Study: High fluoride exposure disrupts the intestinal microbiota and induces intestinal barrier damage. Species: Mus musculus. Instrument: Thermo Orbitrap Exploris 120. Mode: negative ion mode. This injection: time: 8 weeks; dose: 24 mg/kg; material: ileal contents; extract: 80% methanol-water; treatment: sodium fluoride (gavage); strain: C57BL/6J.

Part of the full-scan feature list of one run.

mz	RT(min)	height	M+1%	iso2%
316.9473	7.30	4.8e5	-	-
100.9068	7.30	3.7e5	-	-
100.9601	7.30	3.7e5	-	-
890.6921	7.30	1.6e6	60	-
588.4656	7.30	1.5e6	-	-
583.5127	7.30	1.4e6	-	-
726.6243	7.30	1.3e6	43	-
128.9282	7.30	1.2e6	-	-
409.2242	7.30	1.0e6	21	-
635.4153	7.30	8.8e5	50	-
555.2719	7.30	8.5e5	41	-
419.3284	7.30	7.8e5	35	49
443.2459	7.30	7.3e5	47	-
716.5946	7.30	7.0e5	61	-
624.5197	7.30	6.8e5	-	-
498.2281	7.30	6.5e5	-	-
481.3529	7.30	6.3e5	-	-
616.4617	7.30	5.6e5	-	-
453.2655	7.30	5.3e5	34	-
327.2901	7.30	5.0e5	-	-
266.1507	7.30	4.8e5	-	-
718.6078	7.30	4.6e5	-	-
917.6720	7.30	4.3e5	-	-
293.1755	7.30	3.7e5	-	-
263.9845	7.30	3.6e5	-	-
483.2773	7.31	2.6e6	35	-
99.9256	7.31	1.7e6	-	-
165.0189	7.31	1.6e6	14	-
473.2820	7.31	1.3e6	33	-
187.9414	7.31	9.8e5	-	-
248.9600	7.31	7.3e5	-	-
215.0324	7.31	7.3e5	-	-
232.9310	7.31	6.9e5	-	-
495.3137	7.31	5.1e5	26	-
888.6763	7.31	4.3e5	-	-
341.3053	7.31	4.0e5	-	-
118.9267	7.31	2.8e6	-	-
452.2773	7.31	1.9e6	-	-
476.2773	7.31	1.3e6	24	-
100.9290	7.31	1.1e6	-	-
442.1655	7.31	1.1e6	30	-
230.0527	7.31	9.4e5	-	-
187.0469	7.31	9.1e5	-	-
650.4576	7.31	6.6e5	-	-
419.2559	7.31	6.4e5	-	-
602.4818	7.31	5.6e5	39	-
311.2012	7.31	4.2e5	-	-
521.4933	7.31	4.0e5	-	-
100.9405	7.31	3.9e5	-	-
594.3948	7.32	1.3e6	44	-
467.3127	7.32	6.4e5	-	-
507.2723	7.32	5.5e5	-	-
589.4706	7.32	5.2e5	-	-
916.6671	7.32	5.1e5	-	-
574.4515	7.32	4.7e5	-	-
573.4526	7.32	4.2e5	-	-
374.1312	7.32	3.3e6	28	34
379.1573	7.32	1.8e6	27	-
100.9378	7.32	1.1e6	-	-
637.4310	7.32	6.8e5	39	-
328.9030	7.32	6.5e5	-	-
689.5204	7.32	5.4e5	-	-
194.9055	7.32	5.1e5	-	-
479.2777	7.32	4.6e5	-	-
846.6652	7.32	4.4e5	-	-
602.4453	7.32	3.9e5	-	-
229.9367	7.32	3.9e5	-	-
769.5016	7.32	3.9e5	-	-
83.9311	7.32	3.7e5	-	-
736.5185	7.32	3.6e5	-	-
416.0737	7.33	8.1e5	18	78
100.9265	7.33	4.4e5	-	-
678.4396	7.33	3.0e6	53	-
100.9296	7.33	8.8e5	-	-
255.2325	7.33	5.8e5	-	-
738.5057	7.33	5.7e5	46	-
599.4793	7.33	5.5e5	-	-
608.4239	7.34	1.2e6	27	-
623.4520	7.34	5.0e5	-	-
430.1938	7.34	6.7e5	-	-
597.3919	7.34	5.4e5	46	46
607.4207	7.35	2.5e6	-	-
885.5481	7.35	4.6e5	-	-
257.8560	7.36	6.5e5	25	-
144.9310	7.36	5.0e5	-	-
529.6415	7.36	4.9e5	-	-
379.1574	7.36	2.1e6	-	-
383.1885	7.36	1.2e6	-	-
217.8534	7.36	5.0e5	-	-
802.5235	7.36	4.2e5	-	-
260.9158	7.38	1.1e6	-	-
262.9112	7.38	4.7e5	-	-
403.1628	7.38	9.6e5	20	41
459.2254	7.38	9.1e5	32	-
292.8533	7.38	4.8e5	-	-
408.8460	7.39	1.3e6	-	-
410.8413	7.39	8.8e5	-	-
551.0933	7.39	1.5e6	26	88
699.0238	7.39	6.6e5	26	-
555.0854	7.39	4.2e5	30	29
